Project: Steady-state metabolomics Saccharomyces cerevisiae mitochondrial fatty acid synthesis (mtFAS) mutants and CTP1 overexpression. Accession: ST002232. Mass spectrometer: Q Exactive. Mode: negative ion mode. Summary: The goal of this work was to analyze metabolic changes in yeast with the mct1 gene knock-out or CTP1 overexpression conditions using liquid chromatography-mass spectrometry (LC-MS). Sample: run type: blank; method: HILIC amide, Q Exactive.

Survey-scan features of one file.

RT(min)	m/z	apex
4.18	239.069	1.8e6
4.18	232.084	1.4e6
4.18	133.057	1.3e6
4.18	251.069	1.1e6
4.19	182.047	7.0e6
4.19	108.021	5.6e6
4.19	141.021	5.6e6
4.19	187.074	4.2e6
4.19	144.044	3.4e6
4.19	181.052	3.3e6
4.19	144.021	3.0e6
4.19	146.047	2.9e6
4.19	195.068	2.9e6
4.19	145.016	2.7e6
4.19	119.037	2.6e6
4.19	156.032	2.3e6
4.19	250.085	2.3e6
4.19	129.033	2.3e6
4.19	102.010	2.2e6
4.19	133.016	1.9e6
4.19	130.029	1.9e6
4.19	198.042	1.9e6
4.19	119.049	1.9e6
4.19	114.010	1.6e6
4.19	262.084	1.6e6
4.19	167.036	1.5e6
4.19	185.071	1.4e6
4.19	134.040	1.4e6
4.19	94.005	1.3e6
4.19	213.053	1.2e6
4.19	122.040	1.2e6
4.19	117.021	6.6e6
4.19	146.056	4.9e6
4.19	121.028	4.4e6
4.19	197.058	3.6e6
4.19	124.015	3.3e6
4.19	171.031	2.7e6
4.19	103.018	1.8e6
4.19	123.031	1.5e6
4.19	148.015	1.3e6
4.19	164.058	1.3e6
4.19	143.049	1.2e6
4.19	144.032	1.2e6
4.19	109.005	1.2e6
4.20	82.030	5.2e6
4.20	81.046	3.3e6
4.20	97.005	2.6e6
4.22	106.045	5.3e6
4.22	106.048	1.1e6
4.24	242.068	1.2e6
4.24	133.056	1.2e6
4.27	106.037	2.8e6
4.28	82.030	4.9e6
4.28	106.038	4.5e6
4.28	118.005	2.3e6
4.28	145.016	2.3e6
4.28	90.013	1.9e6
4.28	140.026	1.5e6
4.28	123.032	1.4e6
4.28	142.016	1.2e6
4.30	254.116	1.3e6
4.30	238.073	1.2e6
4.30	270.111	1.1e6
4.31	303.111	1.5e6
4.31	280.131	1.4e6
4.31	256.084	1.2e6
4.31	82.030	4.9e6
4.33	82.030	5.4e6
4.33	183.042	1.4e6
4.33	94.005	1.4e6
4.33	256.095	1.2e6
4.34	211.074	6.8e6
4.34	252.100	6.4e6
4.34	181.052	3.5e6
4.34	238.085	3.5e6
4.34	144.020	3.2e6
4.34	212.058	3.1e6
4.34	124.015	2.9e6
4.34	241.084	2.9e6
4.34	226.073	2.8e6
4.34	250.084	2.4e6
4.34	171.031	2.2e6
4.34	253.084	2.2e6
4.34	239.069	2.1e6
4.34	240.089	2.0e6
4.34	279.111	2.0e6
4.34	276.100	1.9e6
4.34	291.111	1.8e6
4.34	167.036	1.8e6
4.34	177.042	1.7e6
4.34	168.032	1.7e6
4.34	221.058	1.6e6
4.34	214.093	1.6e6
4.34	183.031	1.5e6
4.34	101.000	1.5e6
4.34	194.047	1.5e6
4.34	262.084	1.5e6
4.34	197.047	1.5e6
4.34	224.058	1.4e6
4.34	280.095	1.3e6
